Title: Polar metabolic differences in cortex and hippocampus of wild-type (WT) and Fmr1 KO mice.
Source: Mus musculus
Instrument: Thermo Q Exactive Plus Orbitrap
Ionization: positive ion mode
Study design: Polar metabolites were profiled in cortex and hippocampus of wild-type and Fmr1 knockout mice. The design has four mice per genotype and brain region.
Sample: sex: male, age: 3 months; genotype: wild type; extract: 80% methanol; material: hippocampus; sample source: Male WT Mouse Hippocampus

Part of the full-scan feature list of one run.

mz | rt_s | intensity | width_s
104.107 | 602 | 4.0e8 | 17
105.111 | 602 | 2.3e7 | 23
709.934 | 602 | 4.2e6 | 53
205.155 | 602 | 2.6e6 | 18
203.052 | 602 | 1.9e6 | 14
710.077 | 603 | 3.6e6 | 58
709.791 | 603 | 2.8e6 | 53
621.444 | 603 | 2.1e6 | 63
104.104 | 604 | 2.8e6 | 11
710.220 | 606 | 3.0e6 | 50
405.009 | 607 | 3.5e6 | 20
828.256 | 607 | 1.3e6 | 31
327.079 | 610 | 3.7e6 | 28
621.569 | 610 | 1.4e6 | 65
710.364 | 611 | 1.9e6 | 51
621.694 | 613 | 1.3e6 | 55
152.057 | 614 | 5.4e6 | 20
828.088 | 614 | 1.5e6 | 33
364.065 | 616 | 2.0e7 | 20
631.170 | 617 | 1.6e6 | 23
621.193 | 617 | 1.6e6 | 63
305.098 | 623 | 4.0e7 | 23
148.060 | 623 | 2.6e7 | 26
350.155 | 623 | 1.0e7 | 21
175.144 | 623 | 2.2e6 | 21
366.150 | 624 | 7.0e6 | 20
242.642 | 624 | 1.9e6 | 24
287.087 | 624 | 1.8e6 | 21
277.103 | 627 | 4.9e6 | 23
132.077 | 636 | 6.5e6 | 50
203.150 | 636 | 4.2e6 | 22
261.037 | 639 | 2.7e6 | 32
118.086 | 642 | 4.7e6 | 90
355.019 | 642 | 1.3e6 | 19
157.079 | 642 | 1.1e6 | 25
613.159 | 647 | 1.7e7 | 20
307.083 | 647 | 1.1e7 | 20
132.077 | 652 | 6.3e6 | 7
118.086 | 656 | 4.9e6 | 12
86.061 | 659 | 1.2e6 | 29
132.077 | 660 | 5.6e6 | 6
444.031 | 663 | 8.2e6 | 19
988.703 | 672 | 3.0e6 | 25
933.609 | 672 | 1.9e6 | 26
933.553 | 672 | 1.3e6 | 26
988.644 | 673 | 4.1e6 | 25
988.585 | 673 | 3.6e6 | 22
933.720 | 673 | 2.9e6 | 26
988.526 | 673 | 2.8e6 | 22
988.820 | 673 | 2.2e6 | 27
988.879 | 673 | 1.9e6 | 25
988.408 | 673 | 1.7e6 | 25
884.683 | 673 | 1.3e6 | 29
934.054 | 673 | 1.2e6 | 25
988.761 | 675 | 2.7e6 | 23
988.349 | 675 | 1.1e6 | 22
933.665 | 676 | 2.4e6 | 26
988.467 | 676 | 2.2e6 | 25
884.736 | 676 | 1.5e6 | 25
189.160 | 678 | 1.3e7 | 23
933.776 | 678 | 2.8e6 | 23
933.998 | 678 | 1.4e6 | 26
464.081 | 681 | 4.2e6 | 22
988.938 | 682 | 1.3e6 | 30
116.071 | 689 | 1.2e6 | 23
739.865 | 691 | 1.4e6 | 12
739.798 | 692 | 1.8e6 | 7
715.999 | 692 | 1.5e6 | 12
715.966 | 692 | 1.2e6 | 9
693.718 | 692 | 1.2e6 | 12
716.096 | 692 | 1.1e6 | 10
739.765 | 694 | 1.5e6 | 7
739.899 | 694 | 1.5e6 | 12
693.656 | 694 | 1.3e6 | 12
693.781 | 694 | 1.3e6 | 6
715.934 | 694 | 1.2e6 | 10
765.377 | 694 | 1.2e6 | 16
792.712 | 694 | 1.2e6 | 7
693.625 | 695 | 1.3e6 | 12
716.031 | 695 | 1.2e6 | 13
693.844 | 695 | 1.2e6 | 7
739.832 | 697 | 1.4e6 | 7
765.308 | 697 | 1.2e6 | 14
765.412 | 697 | 1.1e6 | 9
765.343 | 698 | 1.2e6 | 13
672.636 | 698 | 1.2e6 | 13
144.102 | 708 | 3.0e6 | 22
161.128 | 710 | 6.2e6 | 23
523.998 | 718 | 1.6e6 | 22
84.081 | 749 | 1.3e7 | 10
157.170 | 749 | 2.2e6 | 91
147.113 | 752 | 4.3e7 | 13
246.181 | 752 | 1.8e7 | 23
130.086 | 753 | 2.9e7 | 23
84.081 | 753 | 1.4e7 | 13
191.103 | 753 | 1.9e6 | 22
129.102 | 753 | 1.5e6 | 23
137.071 | 756 | 5.1e6 | 9
322.077 | 756 | 4.8e6 | 17
118.086 | 756 | 4.6e6 | 55
344.058 | 756 | 1.6e6 | 20
123.055 | 762 | 3.1e6 | 170
175.119 | 765 | 4.6e6 | 6
118.086 | 771 | 5.2e6 | 17
137.071 | 772 | 9.2e6 | 33
157.079 | 772 | 1.5e6 | 10
175.119 | 773 | 4.8e7 | 7
175.119 | 789 | 9.6e7 | 25
158.092 | 789 | 1.6e6 | 29
219.109 | 789 | 1.4e6 | 23
118.086 | 791 | 5.6e6 | 26
88.076 | 791 | 3.4e6 | 94
130.098 | 791 | 1.2e6 | 30
176.116 | 792 | 1.4e6 | 30
88.076 | 802 | 3.4e6 | 10
88.076 | 811 | 3.5e6 | 28
189.135 | 820 | 2.4e6 | 23
118.086 | 826 | 5.8e6 | 26
118.086 | 834 | 6.0e6 | 16
88.076 | 836 | 3.6e6 | 12
113.108 | 836 | 2.3e6 | 126
118.086 | 853 | 5.9e6 | 12
113.108 | 865 | 2.3e6 | 23
88.076 | 867 | 3.8e6 | 29
118.086 | 871 | 6.1e6 | 6
157.079 | 872 | 1.7e6 | 7
118.086 | 897 | 6.3e6 | 29
113.108 | 899 | 2.3e6 | 35
123.055 | 900 | 2.7e6 | 31
74.097 | 905 | 4.6e6 | 18
88.076 | 905 | 4.0e6 | 61
171.149 | 905 | 3.5e6 | 440
123.055 | 912 | 2.8e6 | 20
74.097 | 925 | 4.5e6 | 13
123.055 | 926 | 2.7e6 | 7
113.108 | 929 | 2.3e6 | 22
113.108 | 937 | 2.4e6 | 10
74.097 | 948 | 4.7e6 | 10
123.055 | 951 | 2.8e6 | 23
88.076 | 953 | 4.0e6 | 18
123.055 | 956 | 2.7e6 | 9
113.108 | 959 | 2.5e6 | 18
88.076 | 972 | 4.0e6 | 12
88.076 | 978 | 4.1e6 | 16
